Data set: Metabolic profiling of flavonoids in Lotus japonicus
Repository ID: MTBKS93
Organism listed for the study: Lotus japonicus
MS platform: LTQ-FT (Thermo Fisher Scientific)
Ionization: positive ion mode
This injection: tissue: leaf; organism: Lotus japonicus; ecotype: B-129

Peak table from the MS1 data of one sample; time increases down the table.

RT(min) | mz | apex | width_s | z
0.17 | 271.1854 | 3.8e4 | 6 | -
0.18 | 250.2103 | 5.9e4 | 5 | -
0.20 | 272.1923 | 8.7e4 | 8 | -
0.20 | 816.9888 | 2.3e4 | 55 | -
0.25 | 250.2103 | 6.2e4 | 6 | -
0.26 | 295.2683 | 1.3e5 | 15 | -
0.28 | 540.6147 | 3.2e4 | 55 | -
0.30 | 271.1855 | 3.6e4 | 16 | -
0.31 | 267.2369 | 3.7e4 | 8 | -
0.32 | 272.1924 | 8.2e4 | 13 | -
0.42 | 267.2370 | 4.5e4 | 7 | -
0.47 | 250.2103 | 6.1e4 | 11 | -
0.48 | 1124.6882 | 7.3e4 | 141 | -
0.53 | 267.2370 | 4.1e4 | 31 | -
0.57 | 250.2104 | 6.2e4 | 12 | -
0.59 | 272.1924 | 8.0e4 | 15 | -
0.69 | 811.4219 | 6.6e4 | 55 | -
0.74 | 250.2103 | 5.3e4 | 4 | -
0.80 | 250.2103 | 5.6e4 | 7 | -
0.81 | 480.9858 | 3.2e4 | 35 | -
0.81 | 378.0307 | 2.2e4 | 47 | -
0.83 | 272.1924 | 7.5e4 | 15 | -
0.86 | 1125.6914 | 2.7e4 | 129 | -
0.89 | 1123.6848 | 1.1e5 | 138 | -
0.91 | 478.9885 | 2.6e4 | 44 | -
0.96 | 482.9835 | 2.4e4 | 28 | -
0.97 | 250.2104 | 5.6e4 | 16 | -
1.03 | 294.2612 | 5.8e4 | 32 | -
1.06 | 322.2965 | 2.1e4 | 44 | -
1.09 | 267.2370 | 3.8e4 | 8 | -
1.13 | 272.1924 | 7.1e4 | 6 | 1
1.13 | 376.0338 | 2.8e4 | 34 | -
1.21 | 378.0306 | 2.4e4 | 18 | -
1.28 | 814.9920 | 2.3e4 | 52 | -
1.35 | 267.2370 | 3.5e4 | 6 | -
1.40 | 378.0307 | 2.4e4 | 29 | -
1.43 | 272.1924 | 6.2e4 | 15 | -
1.44 | 267.2370 | 3.6e4 | 16 | -
1.44 | 271.1855 | 2.4e4 | 11 | -
1.46 | 250.2104 | 5.6e4 | 20 | 1
1.49 | 381.0371 | 2.6e4 | 140 | -
1.52 | 272.1924 | 6.5e4 | 9 | 1
1.53 | 1101.7023 | 3.7e4 | 265 | 1
1.53 | 253.2213 | 2.2e4 | 40 | -
1.60 | 271.1854 | 2.2e4 | 5 | -
1.61 | 250.2104 | 5.4e4 | 11 | -
1.65 | 295.2684 | 1.3e5 | 25 | -
1.66 | 272.1924 | 6.1e4 | 29 | 1
1.68 | 376.0338 | 2.5e4 | 61 | -
1.69 | 267.2369 | 3.6e4 | 12 | -
1.87 | 250.2104 | 5.2e4 | 25 | -
1.96 | 294.2612 | 4.4e4 | 8 | -
1.98 | 267.2370 | 3.5e4 | 12 | -
1.99 | 378.0306 | 2.3e4 | 12 | -
2.07 | 378.0306 | 2.0e4 | 7 | -
2.09 | 267.2370 | 3.2e4 | 28 | -
2.12 | 272.1924 | 5.0e4 | 16 | -
2.17 | 378.0307 | 2.1e4 | 145 | -
2.22 | 295.2684 | 1.1e5 | 7 | -
2.33 | 250.2103 | 4.7e4 | 9 | -
2.39 | 295.2684 | 1.0e5 | 11 | -
2.45 | 250.2103 | 4.7e4 | 5 | -
2.52 | 272.1924 | 4.4e4 | 20 | 1
2.54 | 250.2104 | 4.4e4 | 9 | 1
2.61 | 267.2370 | 2.4e4 | 4 | -
2.66 | 295.2684 | 9.9e4 | 17 | -
2.66 | 250.2104 | 4.5e4 | 13 | -
2.66 | 267.2370 | 2.7e4 | 11 | -
2.89 | 267.2370 | 2.9e4 | 7 | -
2.90 | 272.1924 | 3.6e4 | 12 | 1
2.95 | 295.2684 | 8.8e4 | 5 | -
3.08 | 267.2370 | 2.6e4 | 14 | -
3.13 | 250.2104 | 4.3e4 | 4 | -
3.18 | 295.2684 | 8.4e4 | 15 | -
3.18 | 267.2370 | 2.2e4 | 10 | -
3.24 | 250.2104 | 4.0e4 | 7 | -
3.32 | 250.2103 | 4.1e4 | 17 | -
3.45 | 252.2179 | 1.2e5 | 17 | -
3.58 | 250.2103 | 4.0e4 | 4 | -
3.60 | 252.2179 | 1.1e5 | 6 | -
3.66 | 250.2104 | 3.7e4 | 6 | -
3.68 | 252.2179 | 1.2e5 | 16 | 1
3.78 | 272.1924 | 2.8e4 | 39 | -
3.89 | 267.2370 | 2.2e4 | 15 | -
3.94 | 250.2104 | 4.1e4 | 19 | -
3.96 | 252.2179 | 1.1e5 | 14 | 1
3.99 | 816.9892 | 2.3e4 | 60 | -
4.02 | 814.9920 | 2.0e4 | 63 | -
4.09 | 295.2684 | 7.5e4 | 14 | -
4.27 | 295.2684 | 6.7e4 | 5 | -
4.30 | 250.2103 | 3.8e4 | 11 | -
4.48 | 250.2104 | 3.6e4 | 10 | -
4.58 | 252.2179 | 1.0e5 | 39 | -
4.60 | 295.2684 | 7.2e4 | 18 | -
4.61 | 250.2103 | 3.4e4 | 3 | -
4.66 | 250.2104 | 3.6e4 | 15 | -
4.68 | 333.1592 | 2.3e4 | 4 | -
4.71 | 295.2684 | 7.1e4 | 9 | -
4.71 | 296.9714 | 3.2e4 | 5 | -
4.73 | 291.1125 | 3.1e4 | 5 | -
4.73 | 553.2638 | 2.5e4 | 9 | 3
4.73 | 570.8295 | 2.0e4 | 27 | -
4.74 | 280.9941 | 1.1e5 | 4 | -
4.76 | 255.9450 | 7.2e4 | 5 | -
4.79 | 570.3277 | 2.7e4 | 25 | -
4.82 | 257.9781 | 3.1e4 | 5 | -
4.84 | 252.2179 | 7.7e4 | 6 | -
4.84 | 816.9895 | 2.9e4 | 22 | -
4.84 | 301.9508 | 2.4e4 | 6 | -
4.87 | 295.2685 | 5.1e4 | 11 | -
4.88 | 418.9417 | 2.2e4 | 17 | -
4.91 | 265.0166 | 6.1e4 | 10 | -
4.91 | 295.2685 | 4.7e4 | 5 | -
4.93 | 398.4283 | 1.1e5 | 16 | -
4.93 | 528.8885 | 2.4e4 | 13 | -
4.93 | 447.4301 | 2.2e4 | 12 | 2
4.94 | 455.4188 | 7.1e4 | 15 | 2
4.94 | 385.9037 | 5.4e4 | 17 | -
4.94 | 629.8441 | 3.0e4 | 15 | -
4.94 | 456.4174 | 2.2e4 | 10 | -
4.94 | 507.8738 | 2.1e4 | 15 | -
4.96 | 406.4170 | 6.9e4 | 15 | -
4.96 | 317.1821 | 6.2e4 | 16 | -
4.96 | 341.4378 | 5.6e4 | 16 | -
4.96 | 390.4394 | 5.5e4 | 17 | 1
4.96 | 369.9261 | 3.9e4 | 15 | -
4.96 | 273.9557 | 3.5e4 | 11 | -
4.96 | 431.9094 | 2.3e4 | 15 | -
4.97 | 361.9512 | 7.6e4 | 13 | 2
4.97 | 471.3964 | 6.3e4 | 17 | -
4.97 | 291.1127 | 6.2e4 | 21 | -
4.97 | 333.4490 | 5.4e4 | 16 | -
4.97 | 353.9624 | 2.7e4 | 17 | -
4.97 | 312.0254 | 2.1e4 | 15 | -
4.97 | 280.9909 | 2.1e4 | 18 | -
4.99 | 480.9859 | 9.6e4 | 28 | -
4.99 | 281.9951 | 5.0e4 | 17 | -
4.99 | 520.3983 | 4.0e4 | 15 | 2
4.99 | 515.8625 | 3.6e4 | 16 | -
4.99 | 301.9509 | 3.4e4 | 12 | -
4.99 | 536.3760 | 3.2e4 | 14 | -
4.99 | 463.9092 | 2.5e4 | 14 | 2
5.00 | 463.4076 | 9.4e4 | 15 | 1
5.00 | 528.3870 | 7.6e4 | 13 | -
5.00 | 499.8846 | 6.4e4 | 16 | -
5.00 | 257.9782 | 6.4e4 | 9 | 1
5.00 | 410.9528 | 4.9e4 | 17 | -
5.00 | 273.9558 | 4.0e4 | 5 | -
5.00 | 814.9927 | 3.1e4 | 21 | -
5.00 | 564.8641 | 2.4e4 | 13 | -
5.00 | 342.9777 | 2.0e4 | 8 | -
5.02 | 361.9512 | 9.1e4 | 4 | -
5.03 | 271.1892 | 6.8e4 | 5 | -
5.03 | 399.4271 | 2.2e4 | 16 | -
5.06 | 265.0166 | 9.2e4 | 9 | 1
5.06 | 356.9405 | 7.4e4 | 6 | -
5.06 | 317.1821 | 6.0e4 | 6 | -
5.06 | 364.9293 | 5.8e4 | 6 | -
5.06 | 421.9200 | 4.5e4 | 4 | -
5.06 | 429.9085 | 3.9e4 | 5 | -
5.06 | 401.4062 | 2.9e4 | 4 | -
5.06 | 266.0174 | 2.1e4 | 12 | -
5.08 | 478.9885 | 8.5e4 | 22 | 1
5.08 | 348.9518 | 3.8e4 | 5 | -
5.08 | 271.4479 | 3.5e4 | 7 | -
5.08 | 291.9614 | 3.2e4 | 5 | -
5.09 | 432.8868 | 6.5e4 | 6 | -
5.09 | 416.9092 | 4.9e4 | 5 | -
5.09 | 320.4635 | 3.5e4 | 5 | -
5.09 | 481.8886 | 2.2e4 | 5 | -
5.11 | 348.9338 | 6.7e4 | 5 | -
5.11 | 359.9188 | 5.4e4 | 7 | -
5.11 | 255.4843 | 4.1e4 | 15 | -
5.14 | 294.9395 | 3.4e4 | 7 | -
5.14 | 435.8652 | 3.3e4 | 10 | -
5.14 | 456.3786 | 3.1e4 | 9 | -
5.14 | 427.8761 | 2.7e4 | 8 | -
5.16 | 315.4528 | 8.4e4 | 10 | -
5.16 | 448.3897 | 3.4e4 | 10 | -
5.16 | 324.4398 | 2.2e4 | 7 | -
5.17 | 302.9284 | 2.9e4 | 11 | -
5.17 | 325.9179 | 2.3e4 | 11 | -
5.19 | 391.3993 | 8.3e4 | 8 | -
5.19 | 383.4105 | 7.4e4 | 8 | -
5.19 | 393.8888 | 4.0e4 | 6 | -
5.19 | 451.3678 | 3.7e4 | 5 | -
5.19 | 459.3567 | 3.4e4 | 5 | -
5.19 | 385.8999 | 3.1e4 | 6 | -
5.19 | 356.5829 | 2.4e4 | 5 | -
5.20 | 348.9340 | 9.6e4 | 8 | -
5.20 | 278.9759 | 5.4e4 | 7 | -
5.20 | 349.4228 | 5.0e4 | 6 | -
5.20 | 524.3360 | 2.8e4 | 7 | -
5.20 | 323.9433 | 2.7e4 | 6 | -
5.20 | 399.9027 | 2.5e4 | 7 | -
5.22 | 258.4625 | 4.6e4 | 9 | -
5.23 | 351.9299 | 2.7e4 | 6 | -
5.23 | 492.8554 | 2.0e4 | 11 | -
5.25 | 388.4210 | 4.6e4 | 14 | -
5.25 | 367.9076 | 4.3e4 | 15 | -
5.25 | 424.8981 | 4.2e4 | 5 | -
5.25 | 380.4322 | 4.0e4 | 4 | -
5.25 | 416.9092 | 3.8e4 | 6 | -
5.26 | 432.8869 | 7.4e4 | 6 | -
5.26 | 279.4367 | 2.1e4 | 6 | -
5.28 | 294.2650 | 9.7e4 | 5 | -
5.28 | 356.9405 | 8.9e4 | 6 | -
5.28 | 299.9500 | 4.4e4 | 5 | -
5.28 | 320.4635 | 4.3e4 | 9 | -
5.28 | 497.8659 | 3.9e4 | 4 | -
5.28 | 409.3951 | 3.3e4 | 7 | -
5.28 | 489.8773 | 3.1e4 | 4 | -
5.28 | 348.9518 | 3.0e4 | 6 | -
5.28 | 291.9613 | 2.7e4 | 6 | -
5.29 | 364.9294 | 8.9e4 | 7 | -
5.29 | 482.9835 | 5.6e4 | 13 | -
5.29 | 429.9087 | 5.4e4 | 7 | -
5.29 | 282.9917 | 4.4e4 | 4 | -
5.29 | 393.4176 | 2.6e4 | 6 | -
5.31 | 421.9198 | 4.6e4 | 7 | -
5.31 | 531.3654 | 4.5e4 | 5 | -
5.31 | 610.2872 | 4.5e4 | 17 | -
5.31 | 466.3857 | 3.3e4 | 7 | -
5.31 | 401.4064 | 3.1e4 | 7 | -
5.31 | 494.8881 | 2.6e4 | 5 | -
5.31 | 559.8679 | 2.1e4 | 7 | -
5.31 | 539.3541 | 2.0e4 | 4 | -
5.32 | 266.2336 | 2.0e4 | 14 | -
5.34 | 480.9859 | 1.1e5 | 13 | -
5.34 | 478.9886 | 9.9e4 | 12 | 1
5.34 | 816.9892 | 3.1e4 | 11 | -
5.34 | 812.9955 | 2.2e4 | 7 | -
5.34 | 818.9876 | 2.1e4 | 7 | -
5.35 | 333.4490 | 4.7e4 | 8 | -
5.35 | 312.0254 | 3.0e4 | 7 | -
5.35 | 814.9924 | 2.9e4 | 10 | -
5.35 | 570.3282 | 2.5e4 | 15 | -
5.35 | 419.0279 | 2.4e4 | 4 | -
5.37 | 463.4076 | 8.1e4 | 7 | -
5.37 | 528.3872 | 5.6e4 | 9 | -
5.37 | 455.4187 | 4.8e4 | 7 | -
5.37 | 301.9507 | 3.9e4 | 7 | -
5.37 | 334.9971 | 3.0e4 | 4 | -
5.37 | 267.0143 | 2.7e4 | 12 | -
5.37 | 369.9260 | 2.6e4 | 9 | -
5.37 | 463.9079 | 2.0e4 | 9 | -
5.38 | 361.9512 | 1.2e5 | 9 | -
5.38 | 257.9782 | 8.4e4 | 15 | -
5.38 | 471.3964 | 7.6e4 | 7 | -
5.38 | 281.9950 | 6.2e4 | 9 | 1
5.38 | 273.9558 | 4.9e4 | 11 | -
5.38 | 536.3762 | 3.9e4 | 7 | -
5.38 | 311.9475 | 2.6e4 | 10 | -
5.38 | 353.9624 | 2.4e4 | 8 | -
5.38 | 342.9775 | 2.0e4 | 11 | -
5.40 | 398.4283 | 1.1e5 | 9 | -
5.40 | 294.2651 | 1.0e5 | 8 | -
5.40 | 406.4171 | 8.9e4 | 8 | -
5.40 | 341.4378 | 6.7e4 | 9 | -
5.40 | 385.9037 | 6.1e4 | 11 | -
5.40 | 390.4396 | 4.8e4 | 8 | -
5.40 | 410.9528 | 4.2e4 | 10 | -
5.40 | 499.8845 | 3.7e4 | 10 | -
5.40 | 515.8624 | 2.9e4 | 7 | -
5.40 | 520.3981 | 2.8e4 | 7 | -
5.40 | 481.9892 | 2.1e4 | 11 | -
5.40 | 431.9094 | 2.1e4 | 5 | -
5.44 | 364.9341 | 6.7e4 | 6 | -
5.44 | 356.9453 | 5.0e4 | 6 | -
5.44 | 348.9435 | 4.9e4 | 7 | -
5.44 | 322.9577 | 3.1e4 | 4 | -
5.46 | 332.9658 | 8.8e4 | 6 | -
5.46 | 264.9907 | 5.2e4 | 7 | -
5.46 | 398.9214 | 3.7e4 | 6 | -
5.46 | 299.9550 | 2.6e4 | 6 | -
5.46 | 320.4681 | 2.4e4 | 5 | -
5.49 | 271.1889 | 9.7e4 | 3 | -
5.52 | 265.0166 | 9.7e4 | 20 | 1
5.52 | 288.1663 | 5.9e4 | 3 | -
5.53 | 286.9431 | 5.4e4 | 4 | -
5.53 | 287.1594 | 2.4e4 | 4 | -
5.55 | 273.1374 | 5.8e4 | 4 | -
5.55 | 270.9654 | 2.5e4 | 5 | -
5.60 | 252.8834 | 2.0e4 | 4 | -
5.61 | 1139.6640 | 8.3e4 | 8 | 1
5.61 | 280.8196 | 5.5e4 | 3 | -
5.61 | 290.8480 | 5.1e4 | 3 | -
5.63 | 274.8744 | 4.4e4 | 3 | -
5.63 | 282.8162 | 2.3e4 | 4 | -
5.64 | 264.8457 | 3.8e4 | 9 | -
5.66 | 288.1667 | 1.2e5 | 6 | 1
5.66 | 422.7408 | 2.0e4 | 6 | -
5.67 | 270.7909 | 3.3e4 | 7 | -
5.67 | 590.6656 | 3.2e4 | 6 | -
5.67 | 434.7675 | 2.6e4 | 7 | -
5.67 | 682.5707 | 2.1e4 | 6 | -
5.69 | 606.6397 | 5.4e4 | 6 | -
5.69 | 608.6373 | 5.4e4 | 6 | -
5.69 | 524.6748 | 5.4e4 | 6 | -
5.69 | 692.5993 | 5.2e4 | 6 | -
5.69 | 432.7698 | 5.0e4 | 8 | -
5.69 | 522.6771 | 4.7e4 | 6 | -
5.69 | 348.8077 | 4.6e4 | 9 | -
5.69 | 438.7149 | 4.5e4 | 7 | -
5.69 | 354.7529 | 4.3e4 | 8 | -
5.69 | 440.7125 | 3.7e4 | 7 | -
5.69 | 282.8169 | 3.4e4 | 8 | -
5.69 | 776.5621 | 3.4e4 | 6 | -
5.69 | 676.6254 | 3.2e4 | 6 | -
5.69 | 592.6630 | 2.6e4 | 7 | -
5.69 | 508.7006 | 2.5e4 | 6 | -
5.69 | 610.6346 | 2.3e4 | 6 | -
5.69 | 356.7502 | 2.3e4 | 6 | -
5.69 | 526.6726 | 2.3e4 | 6 | -
5.69 | 674.6278 | 2.2e4 | 6 | -
5.69 | 598.6077 | 2.2e4 | 6 | -
5.69 | 844.5504 | 2.2e4 | 6 | -
5.69 | 506.7031 | 2.1e4 | 6 | -
5.69 | 766.5325 | 2.1e4 | 6 | -
5.70 | 450.7417 | 6.9e4 | 7 | -
5.70 | 366.7797 | 5.8e4 | 8 | -
5.70 | 302.9893 | 5.7e4 | 4 | -
5.70 | 600.6944 | 5.2e4 | 7 | -
5.70 | 516.7320 | 4.9e4 | 8 | -
5.70 | 684.6567 | 4.4e4 | 7 | -
5.70 | 602.6922 | 4.2e4 | 6 | -
5.70 | 518.7298 | 3.4e4 | 7 | -
5.70 | 282.8184 | 3.2e4 | 6 | -
5.70 | 690.6021 | 3.2e4 | 6 | -
5.70 | 770.6175 | 2.8e4 | 6 | -
5.70 | 774.5647 | 2.8e4 | 7 | -
5.70 | 858.5273 | 2.3e4 | 5 | -
5.70 | 758.5910 | 2.1e4 | 6 | -
5.70 | 760.5875 | 2.0e4 | 7 | -
5.70 | 694.5976 | 2.0e4 | 7 | -
5.70 | 842.5534 | 2.0e4 | 6 | -
5.72 | 616.6684 | 1.1e5 | 7 | -
5.72 | 618.6664 | 9.6e4 | 6 | -
5.72 | 534.7040 | 9.4e4 | 8 | -
5.72 | 686.6545 | 3.8e4 | 6 | -
5.72 | 768.6194 | 3.7e4 | 6 | -
5.72 | 620.6641 | 2.7e4 | 8 | -
5.72 | 536.7020 | 2.7e4 | 8 | -
5.72 | 860.5255 | 2.6e4 | 6 | -
5.72 | 854.5800 | 2.5e4 | 6 | -
5.72 | 852.5827 | 2.3e4 | 6 | -
5.72 | 872.5525 | 2.0e4 | 6 | -
5.73 | 274.8746 | 1.2e5 | 8 | -
5.73 | 358.8366 | 1.1e5 | 9 | -
5.73 | 702.6290 | 9.9e4 | 6 | -
5.73 | 442.7988 | 9.0e4 | 7 | -
5.73 | 700.6310 | 7.9e4 | 6 | -
5.73 | 784.5942 | 6.4e4 | 6 | -
5.73 | 786.5916 | 5.8e4 | 6 | -
5.73 | 870.5540 | 5.0e4 | 6 | -
5.73 | 868.5566 | 4.1e4 | 6 | -
5.73 | 612.7216 | 3.9e4 | 5 | -
5.73 | 360.8347 | 3.1e4 | 9 | -
5.73 | 788.5891 | 2.9e4 | 5 | -
5.73 | 954.5177 | 2.7e4 | 6 | -
5.73 | 704.6270 | 2.5e4 | 6 | -
5.73 | 952.5197 | 2.5e4 | 6 | -
5.73 | 938.5437 | 2.3e4 | 6 | -
5.75 | 712.6582 | 1.2e5 | 5 | -
5.75 | 794.6227 | 1.1e5 | 5 | -
5.75 | 526.7611 | 9.9e4 | 7 | -
5.75 | 610.7234 | 8.1e4 | 7 | -
5.75 | 796.6210 | 7.7e4 | 5 | -
5.75 | 878.5858 | 6.9e4 | 5 | -
5.75 | 694.6859 | 6.4e4 | 7 | -
5.75 | 778.6488 | 4.7e4 | 6 | -
5.75 | 528.7593 | 4.5e4 | 7 | -
5.75 | 696.6839 | 4.0e4 | 5 | -
5.75 | 780.6471 | 3.6e4 | 4 | -
5.75 | 444.7969 | 3.4e4 | 7 | -
5.75 | 546.7314 | 3.2e4 | 6 | -
5.75 | 415.8377 | 3.1e4 | 4 | -
5.75 | 862.6118 | 2.9e4 | 6 | -
5.75 | 714.6563 | 2.8e4 | 4 | -
5.75 | 462.7692 | 2.7e4 | 5 | -
5.75 | 293.9193 | 2.6e4 | 6 | -
5.75 | 499.7998 | 2.5e4 | 5 | -
5.75 | 311.0786 | 2.5e4 | 6 | -
5.75 | 378.8069 | 2.4e4 | 6 | -
5.75 | 583.7624 | 2.4e4 | 6 | -
5.75 | 276.8728 | 2.4e4 | 4 | -
5.75 | 864.6100 | 2.2e4 | 4 | -
5.75 | 331.8755 | 2.1e4 | 5 | -
5.77 | 880.5834 | 5.9e4 | 5 | -
5.77 | 292.9352 | 5.2e4 | 3 | -
5.77 | 630.6935 | 3.6e4 | 7 | -
5.77 | 962.5485 | 3.6e4 | 5 | -
5.77 | 964.5469 | 3.4e4 | 4 | -
5.77 | 517.8106 | 3.2e4 | 6 | -
5.77 | 685.7355 | 2.4e4 | 4 | -
5.78 | 628.7843 | 1.0e5 | 4 | -
5.78 | 712.7464 | 6.4e4 | 4 | -
5.78 | 492.8383 | 6.1e4 | 5 | -
5.78 | 576.8007 | 5.6e4 | 5 | -
5.78 | 630.7822 | 4.7e4 | 5 | -
